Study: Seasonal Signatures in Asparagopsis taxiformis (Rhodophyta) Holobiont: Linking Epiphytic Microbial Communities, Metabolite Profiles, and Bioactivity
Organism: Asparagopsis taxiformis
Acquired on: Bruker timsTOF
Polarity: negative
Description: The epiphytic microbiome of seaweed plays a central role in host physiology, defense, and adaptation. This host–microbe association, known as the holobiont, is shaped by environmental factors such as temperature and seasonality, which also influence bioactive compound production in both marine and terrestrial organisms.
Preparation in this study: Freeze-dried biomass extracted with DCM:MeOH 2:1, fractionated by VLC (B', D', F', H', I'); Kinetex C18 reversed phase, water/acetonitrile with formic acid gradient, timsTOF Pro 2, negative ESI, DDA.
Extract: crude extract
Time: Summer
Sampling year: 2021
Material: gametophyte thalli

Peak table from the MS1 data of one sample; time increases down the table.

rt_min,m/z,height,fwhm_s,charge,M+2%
0.55,290.9617,3.2e3,13,-,-
0.59,198.8400,5.0e3,16,-,-
0.59,287.0107,4.5e3,8,-,-
0.59,389.0551,4.4e3,7,-,-
0.59,422.7765,3.9e3,10,-,-
0.59,416.7826,3.8e3,15,-,-
0.59,317.0038,3.8e3,10,-,-
0.59,300.9900,3.8e3,10,-,-
0.59,150.9480,3.6e3,14,-,-
0.59,161.0124,3.3e3,13,-,-
0.59,302.9891,3.0e3,10,-,-
0.59,216.8913,2.9e3,14,-,-
0.59,301.0267,2.7e3,11,-,-
0.59,332.7280,2.7e3,8,-,-
0.59,272.9959,2.5e3,11,-,-
0.62,114.9886,4.8e3,12,-,-
0.62,330.9835,3.6e3,11,-,-
0.62,101.0096,2.8e3,14,-,-
0.62,134.8946,2.3e3,8,-,-
0.62,275.0748,1.9e3,6,-,-
0.62,402.8203,1.7e3,12,-,-
0.62,316.9685,1.5e3,6,-,-
0.65,202.8359,4.4e3,19,-,-
0.65,178.8442,3.8e3,16,-,-
0.65,356.8728,2.8e3,12,-,-
0.65,350.7343,2.6e3,17,-,-
0.65,173.0130,2.6e3,21,-,-
0.65,354.8758,2.3e3,8,-,-
0.65,174.9566,2.2e3,9,-,-
0.65,288.9728,1.7e3,6,-,-
0.67,180.8422,4.0e3,11,-,-
0.67,255.0147,3.0e3,15,-,-
0.67,360.7376,1.8e3,11,-,-
0.67,220.9960,1.8e3,9,-,-
0.67,132.9824,1.6e3,38,-,-
0.67,364.7495,1.3e3,5,-,-
0.69,131.0019,3.3e3,14,-,-
0.69,400.8229,2.2e3,16,-,-
0.69,446.7700,1.6e3,9,-,-
0.71,217.8472,2.5e3,17,-,-
0.71,213.8510,2.1e3,18,-,-
0.71,144.9820,1.7e3,9,-,-
0.71,444.7725,1.7e3,11,-,-
0.75,215.8489,5.2e3,16,-,-
0.75,263.8352,3.4e3,16,-,-
0.75,142.9173,2.8e3,24,-,-
0.75,111.9302,2.1e3,11,-,-
0.75,140.9516,1.3e3,12,-,-
0.77,261.8375,3.7e3,15,-,-
0.77,109.9332,2.4e3,19,-,-
0.79,372.8231,4.2e3,20,-,-
0.82,334.8152,3.3e3,24,-,-
0.82,336.8127,2.2e3,22,-,-
0.88,332.8174,1.4e3,17,-,-
0.89,258.8430,2.3e3,46,-,-
0.89,256.8454,1.6e3,11,-,-
0.93,260.8415,1.4e3,9,-,-
0.98,188.9054,1.6e3,37,-,-
1.07,338.8932,1.5e3,30,-,-
1.24,360.8280,1.4e3,24,-,-
1.58,298.8713,3.1e3,204,-,-
1.61,121.0295,1.8e3,49,-,-
1.72,318.8300,1.5e3,31,-,-
1.77,360.8275,1.3e3,10,-,-
1.84,141.0170,1.8e3,11,-,-
1.86,180.8272,1.1e3,16,-,-
2.03,298.7396,2.6e3,72,-,-
2.03,318.8301,1.6e3,56,-,-
2.08,360.8278,1.3e3,12,-,-
2.08,238.8919,1.2e3,6,-,-
2.10,292.7456,2.6e3,75,-,-
2.10,222.9151,1.7e3,63,-,-
2.10,206.8043,1.5e3,41,-,-
2.11,158.9255,2.8e3,145,-,-
2.30,398.7979,1.3e3,6,-,-
2.32,364.7490,2.1e3,136,-,-
2.41,198.9183,2.2e3,149,-,-
2.51,378.8372,1.2e3,19,-,-
2.54,318.8769,1.2e3,9,-,-
2.63,398.7963,1.1e3,11,-,-
2.68,300.8673,1.2e3,4,-,-
2.77,398.8411,1.4e3,6,-,-
2.80,366.7472,2.1e3,127,-,-
2.87,369.8351,2.3e3,188,-,-
2.87,194.9062,1.3e3,11,-,-
2.90,238.8918,1.6e3,32,-,-
2.94,440.7931,1.9e3,227,-,-
2.96,318.8300,1.5e3,22,-,-
3.01,256.9025,5.0e3,123,-,-
3.01,300.8669,1.3e3,13,-,-
3.08,294.7621,1.2e3,5,-,-
3.09,360.8264,1.6e3,20,-,-
3.09,228.9321,1.3e3,8,-,-
3.09,376.8505,1.1e3,8,-,-
3.14,222.9151,1.4e3,13,-,-
3.25,278.8847,1.9e3,100,-,-
3.26,318.8767,1.4e3,7,-,-
3.28,122.9676,1.8e3,38,-,-
3.28,222.9154,1.3e3,8,-,-
3.37,420.8227,1.1e3,8,-,-
3.38,398.8422,1.2e3,16,-,-
3.40,398.7966,1.5e3,12,-,-
3.42,194.9059,1.7e3,59,-,-
3.45,378.8363,1.1e3,9,-,-
3.47,318.8765,1.2e3,10,-,-
3.52,100.9858,1.2e3,7,-,-
3.54,250.8125,2.2e3,52,-,-
3.59,194.8758,1.8e3,26,-,-
3.59,220.9000,1.6e3,60,-,-
3.62,246.8169,1.5e3,23,-,-
3.64,172.8429,1.4e3,16,-,-
3.64,360.8278,1.4e3,15,-,-
3.64,192.8786,1.2e3,9,-,-
3.67,378.8375,1.6e3,8,-,-
3.67,318.8757,1.3e3,11,-,-
3.69,238.8918,1.4e3,41,-,-
3.74,248.8147,2.7e3,62,-,-
3.76,332.8173,1.5e3,21,-,-
3.81,334.8151,2.9e3,25,-,-
3.83,336.8128,2.3e3,29,-,-
3.83,278.8843,1.7e3,11,-,-
3.86,260.8925,1.9e3,115,-,-
3.92,360.8269,1.4e3,19,-,-
3.93,366.7466,1.1e3,6,-,-
3.95,220.8998,1.8e3,43,-,-
3.97,318.8765,1.1e3,7,-,-
4.07,255.0149,2.0e3,39,-,-
4.09,222.9152,1.7e3,78,-,-
4.12,372.8227,3.9e3,35,-,-
4.14,118.9515,1.6e3,49,-,-
4.16,140.9782,1.4e3,24,-,-
4.17,240.8231,3.0e3,19,-,-
4.19,238.8257,4.8e3,21,-,-
4.19,236.8283,2.3e3,17,-,-
4.19,116.8932,2.0e3,19,-,-
4.21,141.0170,2.4e3,168,-,-
4.26,382.8017,2.3e3,23,-,-
4.26,380.8038,1.9e3,15,-,-
4.29,422.7785,1.8e3,11,-,-
4.31,246.9266,4.6e3,26,-,-
4.31,420.1874,2.4e3,5,-,-
4.31,238.8910,1.2e3,16,-,-
4.34,315.1352,1.5e3,9,-,-
4.36,255.1141,1.7e3,27,-,-
4.38,424.7747,2.3e3,16,-,-
4.41,360.7366,3.5e3,25,-,-
4.41,235.0824,1.7e3,20,-,-
4.43,194.9062,1.3e3,6,-,-
4.45,358.7383,3.8e3,25,-,-
4.45,224.9161,2.3e3,97,-,-
4.46,468.7249,2.1e3,12,-,-
4.55,284.7732,5.3e3,13,-,-
4.55,280.7776,2.6e3,12,-,-
4.55,286.7703,1.9e3,15,-,-
4.57,142.0510,2.2e3,10,-,-
4.58,116.8934,1.8e3,11,-,-
4.58,162.8409,1.3e3,8,-,-
4.62,264.9086,2.1e3,84,-,-
4.80,374.7117,1.7e3,6,-,-
4.80,292.8050,1.6e3,15,-,-
4.80,294.8023,1.5e3,4,-,-
4.82,280.8280,3.5e3,13,-,-
4.82,255.0150,2.0e3,8,-,-
4.82,528.6787,1.9e3,6,-,-
4.82,526.6823,1.3e3,6,-,-
4.84,440.6629,2.2e3,19,-,-
4.84,282.8262,2.0e3,9,-,-
4.84,442.6616,1.5e3,17,-,-
4.86,162.9600,1.6e3,62,-,-
4.88,158.8451,4.0e3,30,-,-
4.88,330.7209,3.7e3,14,-,-
4.90,162.8410,3.7e3,18,-,-
4.90,336.7543,3.0e3,16,-,-
4.90,338.7520,2.9e3,15,-,-
4.90,324.7271,2.2e3,17,-,-
4.92,242.1763,4.3e3,17,-,-
4.92,365.1964,1.3e3,8,-,-
4.96,182.9889,1.7e3,89,-,-
4.96,144.9649,1.6e3,80,-,-
4.96,458.7888,1.2e3,8,-,-
5.00,522.6456,3.5e3,11,-,-
5.00,514.6539,2.0e3,8,-,-
5.00,238.8917,1.2e3,8,-,-
5.06,490.5786,4.0e3,9,-,-
5.06,492.5766,2.9e3,14,-,-
5.06,488.5803,1.9e3,6,-,-
5.08,367.2129,2.0e3,20,-,-
5.12,402.8337,2.1e3,9,-,-
5.15,232.8018,4.4e3,9,-,-
5.15,173.0456,2.7e3,11,-,-
5.15,299.0443,1.6e3,12,-,-
5.18,306.7842,5.0e3,9,-,-
5.18,458.6338,4.6e3,16,-,-
5.18,462.6326,4.4e3,10,-,-
5.18,228.8068,3.3e3,9,-,-
5.18,372.7711,2.8e3,11,-,-
5.21,366.7787,4.5e3,11,-,-
5.21,207.0697,2.0e3,22,-,-
5.23,238.7538,4.7e3,11,-,-
5.23,240.7518,4.7e3,11,-,-
5.23,230.8488,4.4e3,10,-,-
5.23,276.7921,4.1e3,11,-,-
5.23,454.7161,3.6e3,10,-,-
5.23,210.8989,3.3e3,10,-,-
5.23,272.7558,3.2e3,10,-,-
5.23,452.7183,3.1e3,10,-,-
5.23,256.8863,3.0e3,11,-,-
5.23,208.9015,2.5e3,8,-,-
5.23,318.7839,2.4e3,7,-,-
5.23,278.7497,2.3e3,7,-,-
5.23,232.8468,2.3e3,10,-,-
5.23,236.7561,2.0e3,8,-,-
5.23,228.8506,1.9e3,10,-,-
5.26,148.9463,2.5e3,13,-,-
5.26,456.7146,2.0e3,8,-,-
5.29,349.2025,3.1e3,20,-,-
5.29,456.6331,1.7e3,13,-,-
5.32,508.5727,5.0e3,10,-,-
5.32,458.6730,2.5e3,8,-,-
5.32,221.0673,1.6e3,28,-,-
5.37,261.0600,1.6e3,28,-,-
5.42,440.1821,4.9e3,9,-,-
5.42,288.8101,4.4e3,9,-,-
5.42,480.1751,2.5e3,7,-,-
5.42,372.7134,2.1e3,7,-,-
5.42,281.1767,1.9e3,10,-,-
5.42,286.8125,1.8e3,7,-,-
5.44,538.5462,4.4e3,7,-,-
5.44,540.5437,3.8e3,7,-,-
5.44,498.1271,3.1e3,9,-,-
5.44,290.8076,2.8e3,10,-,-
5.44,372.6731,2.6e3,45,-,-
5.44,500.1239,2.5e3,7,-,-
5.49,209.0857,4.8e3,8,-,-
5.49,370.6749,2.0e3,39,-,-
5.49,309.1712,1.8e3,10,-,-
5.49,345.1463,1.6e3,7,-,-
5.51,496.6306,3.8e3,10,-,-
5.51,310.7711,3.4e3,10,-,-
5.51,351.2179,3.3e3,15,-,-
5.51,494.6324,3.3e3,12,-,-
5.51,312.7688,3.0e3,10,-,-
5.51,374.6707,1.6e3,38,-,-
5.53,164.0722,4.8e3,7,-,-
5.55,220.1468,2.9e3,6,-,-
5.55,472.7295,1.9e3,6,-,-
5.58,414.6658,5.4e3,9,-,-
5.58,596.5602,3.9e3,8,-,-
5.58,598.5586,3.7e3,8,-,-
5.58,600.5570,2.2e3,6,-,-
5.61,221.0856,4.5e3,12,-,-
5.61,646.5440,3.5e3,10,-,-
5.61,636.5143,3.2e3,9,-,-
5.61,648.5023,2.9e3,6,-,-
5.61,354.7198,1.9e3,6,-,-
5.61,343.2484,1.6e3,8,-,-
5.63,440.6795,4.3e3,10,-,-
5.63,444.6759,4.2e3,10,-,-
5.63,333.2070,3.0e3,10,-,-
5.63,362.7516,2.5e3,12,-,-
5.63,356.7182,2.3e3,6,-,-
5.63,228.8133,1.3e3,13,-,-
5.66,157.1233,4.4e3,10,-,-
5.66,360.7539,2.7e3,9,-,-
5.66,364.7497,1.6e3,16,-,-
5.68,223.1008,4.8e3,8,-,-
5.68,224.9163,1.7e3,44,-,-
5.71,498.6399,4.0e3,6,-,-
5.71,332.7591,3.6e3,14,-,-
5.71,334.7570,3.3e3,15,-,-
5.71,172.8429,3.1e3,19,-,-
5.71,572.5506,3.0e3,7,-,-
5.71,398.6696,3.0e3,7,-,-
5.71,502.6377,1.9e3,5,-,-
5.71,349.2006,1.0e3,12,-,-
5.73,400.6675,4.3e3,10,-,-
5.73,500.6391,3.8e3,9,-,-
5.73,511.8504,3.4e3,5,-,-
5.73,574.5494,3.0e3,6,-,-
5.73,315.1354,2.8e3,6,-,-
5.73,402.6659,2.7e3,6,-,-
5.73,216.8331,2.3e3,22,-,-
5.73,442.6419,2.2e3,10,-,-
5.73,218.8316,1.5e3,21,-,-
5.76,610.5594,1.9e3,5,-,-
5.78,658.5046,5.3e3,7,-,-
5.81,700.4954,3.6e3,13,-,-
5.81,460.6539,3.0e3,5,-,-
5.81,458.6560,3.0e3,9,-,-
5.83,702.4943,3.1e3,12,-,-
5.83,249.1166,2.6e3,11,-,-
5.83,698.4977,2.0e3,11,-,-
5.85,468.6574,1.8e3,5,-,-
5.85,244.9062,1.7e3,29,-,-
5.87,400.8681,4.2e3,47,-,-
5.87,253.0934,2.1e3,89,-,-
5.87,374.7113,1.5e3,31,-,-
5.89,100.9858,2.0e3,140,-,-
5.89,350.8704,1.4e3,18,-,-
5.91,766.4045,3.0e3,6,-,-
5.91,335.2228,2.9e3,8,-,-
5.91,204.9135,2.3e3,94,-,-
5.91,264.9086,2.0e3,21,-,-
5.91,141.0172,1.8e3,45,-,-
5.94,768.4037,3.2e3,6,-,-
5.94,235.1011,3.0e3,7,-,-
5.94,770.4017,2.6e3,5,-,-
5.94,228.8133,1.5e3,17,-,-
5.94,230.8108,1.4e3,32,-,-
5.96,265.1809,3.5e3,9,-,-
5.96,312.9143,3.2e3,47,-,-
5.96,440.8605,1.8e3,43,-,-
5.99,444.2388,4.1e3,8,-,-
5.99,140.9782,2.4e3,38,-,-
6.05,249.1166,1.7e3,7,-,-
6.05,294.7623,1.6e3,35,-,-
6.08,478.6093,5.2e3,9,-,-
6.08,610.4976,4.1e3,7,-,-
6.08,440.6589,3.4e3,7,-,-
6.11,290.7886,3.5e3,7,-,-
6.17,328.7460,3.5e3,18,-,-
6.17,680.4047,3.2e3,14,-,-
6.17,670.4151,3.0e3,17,-,-
6.17,334.7395,2.4e3,17,-,-
6.19,654.5048,5.4e3,11,-,-
6.19,569.0610,5.4e3,7,-,-
6.19,569.0303,5.3e3,9,3,-
6.19,350.7345,5.2e3,9,-,-
6.19,321.1366,5.1e3,9,-,-
6.19,576.9436,5.0e3,9,-,-
6.19,569.7239,4.8e3,9,-,-
6.19,321.1145,4.4e3,9,-,-
6.19,577.0983,4.3e3,11,-,-
6.19,570.1824,4.2e3,7,-,-
6.19,319.0737,4.1e3,7,-,-
6.19,319.0966,4.0e3,9,-,-
6.19,569.7897,4.0e3,11,-,-
6.19,577.4043,3.8e3,9,-,-
6.19,319.3678,3.7e3,7,-,-
6.19,577.3436,3.6e3,9,-,-
6.19,238.8920,3.6e3,30,-,-
6.19,319.3452,3.4e3,7,-,-
6.19,321.3625,3.2e3,7,-,-
6.19,319.5486,2.9e3,7,-,-
6.19,238.7536,2.7e3,19,-,-
6.19,336.7543,2.2e3,28,-,-
6.22,577.2186,5.5e3,9,-,-
6.22,570.3000,5.4e3,7,-,-
6.22,321.2509,5.4e3,9,-,-
6.22,276.8203,5.1e3,7,-,-
6.22,576.1928,5.1e3,9,-,-
6.22,569.0038,5.0e3,9,-,-
6.22,577.0350,5.0e3,11,-,-
6.22,569.1223,4.9e3,7,-,-
6.22,321.1591,4.8e3,7,-,-
6.22,319.7743,4.7e3,7,-,-
6.22,321.7713,4.6e3,7,-,-
6.22,321.0455,4.6e3,7,-,-
6.22,577.2504,4.5e3,11,-,-
6.22,319.1421,4.4e3,9,-,-
6.22,319.1958,4.3e3,7,-,-
6.22,570.1498,4.2e3,9,-,-
6.22,638.4920,4.2e3,14,-,-
6.22,652.5069,4.1e3,12,-,-
6.22,180.8271,4.1e3,14,-,-
6.22,319.1205,4.0e3,9,-,-
6.22,184.8229,4.0e3,12,-,-
6.22,656.5021,3.9e3,9,-,-
6.22,577.3084,3.9e3,9,-,-
6.22,652.4109,3.8e3,13,-,-
6.22,569.8268,3.5e3,9,-,-
6.22,319.3226,3.4e3,9,-,-
6.22,650.4130,3.4e3,15,-,-
6.22,326.7521,3.3e3,9,-,-
6.22,321.5226,3.3e3,7,-,-
6.22,577.6145,3.3e3,7,-,-
6.22,569.5877,3.1e3,9,-,-
6.22,321.6455,3.1e3,7,-,-
6.22,319.6954,2.9e3,7,-,-
6.22,319.6182,2.8e3,7,-,-
6.22,1158.0036,2.8e3,9,-,-
6.22,577.8889,2.7e3,9,-,-
6.22,338.7520,2.4e3,21,-,-
6.25,571.9755,5.5e3,11,-,-
6.25,640.4903,5.0e3,15,-,-
6.25,575.6132,4.7e3,12,-,-
6.25,576.7358,3.9e3,11,-,-
6.25,642.4882,3.4e3,15,-,-
6.25,569.2745,2.9e3,11,-,-
6.25,648.4156,2.1e3,15,-,-
6.28,826.3426,5.0e3,9,-,-
6.28,824.3441,4.7e3,7,-,-
6.28,251.1326,3.6e3,7,-,-
6.28,286.7388,1.7e3,7,-,-
6.34,367.7252,2.0e3,12,-,-
6.34,265.1816,1.9e3,9,-,-
6.43,313.2390,3.2e3,5,-,-
6.46,440.6601,4.1e3,22,-,-
6.48,438.6624,2.8e3,23,-,-
6.49,610.4971,4.9e3,23,-,-
